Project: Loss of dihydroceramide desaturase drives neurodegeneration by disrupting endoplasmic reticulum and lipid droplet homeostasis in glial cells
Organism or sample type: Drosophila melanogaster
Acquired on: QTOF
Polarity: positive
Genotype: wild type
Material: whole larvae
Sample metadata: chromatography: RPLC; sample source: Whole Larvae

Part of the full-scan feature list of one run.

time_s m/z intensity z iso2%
373 239.225 7.7e3 - -
374 439.213 1.7e3 - -
374 424.363 2.6e3 1 -
379 57.070 1.7e3 - -
379 306.301 1.4e3 - -
380 113.080 1.4e3 - -
380 404.237 1.4e3 - -
381 380.338 2.9e3 1 -
382 289.274 2.1e3 - -
382 123.090 1.8e3 - -
386 504.353 2.4e3 - -
386 355.242 2.2e3 - -
387 450.262 3.8e3 1 -
387 513.426 2.1e3 1 -
387 376.318 1.4e3 - -
388 369.257 3.0e3 - -
388 319.285 1.4e3 1 -
389 336.320 2.9e3 - -
389 358.368 2.1e3 1 -
390 658.509 1.3e3 1 -
391 506.243 1.5e3 - -
391 489.216 1.4e3 - -
392 590.337 5.3e3 1 8
392 576.320 2.3e3 1 -
394 616.822 2.2e3 - -
395 297.241 1.4e3 - -
395 275.259 3.7e3 1 -
395 597.333 3.0e3 1 -
395 292.285 2.5e3 1 -
396 312.363 8.0e3 1 -
396 614.484 1.5e3 - -
396 594.841 3.0e3 - -
398 633.397 3.6e3 - -
398 618.379 7.6e3 1 13
398 531.274 7.0e3 1 9
398 548.301 6.2e3 1 12
398 604.363 1.7e3 1 -
399 632.394 8.9e3 - -
402 352.321 1.5e3 - -
402 453.441 1.5e3 1 -
404 485.113 3.7e3 1 28
404 371.101 3.5e3 - -
404 501.086 2.7e3 1 32
404 570.457 1.5e3 1 -
405 480.157 6.1e3 1 28
405 223.064 5.0e3 - -
405 167.056 1.7e3 - -
405 428.373 1.6e3 - -
405 297.083 4.8e3 1 22
405 445.120 3.8e3 1 28
405 207.033 2.6e3 1 -
405 281.051 2.3e3 - -
405 224.065 1.4e3 - -
406 372.102 1.5e3 - -
409 116.072 1.5e3 - -
410 369.384 2.6e3 - -
411 113.080 1.3e3 - -
413 397.379 2.3e3 - -
415 614.484 1.6e3 - -
415 623.349 2.6e3 1 -
420 266.244 2.9e3 - -
422 123.091 1.9e3 - -
422 570.458 1.7e3 1 -
426 241.222 3.7e3 - -
428 526.432 2.4e3 - -
430 489.336 7.7e3 - -
431 400.379 3.1e3 1 -
431 527.292 2.9e3 1 20
431 590.455 3.2e3 1 -
432 490.338 2.9e3 - -
432 359.273 3.4e3 1 -
435 602.433 4.1e3 1 16
436 482.405 3.0e3 1 -
436 225.209 4.2e3 - -
437 453.228 2.3e3 - -
438 385.379 2.2e3 1 -
440 454.389 4.9e3 1 -
441 427.389 1.3e3 - -
442 371.102 1.6e3 - -
444 240.229 2.0e3 - -
444 438.379 3.6e3 - -
444 300.290 2.6e3 1 -
451 439.213 1.9e3 - -
452 524.371 7.6e3 1 7
452 394.353 3.6e3 1 -
454 515.351 2.7e3 1 -
455 695.359 5.1e3 - -
455 757.348 1.4e3 - -
455 696.378 7.3e3 1 14
455 537.333 4.1e3 1 -
455 695.385 3.5e3 - -
456 674.462 3.7e3 1 14
456 657.340 3.3e3 1 -
456 679.417 2.3e3 1 -
458 430.389 1.5e3 1 -
460 442.389 8.4e3 - -
460 239.225 8.6e3 - -
461 350.327 2.1e3 1 -
462 227.207 1.4e3 - -
463 443.392 2.5e3 - -
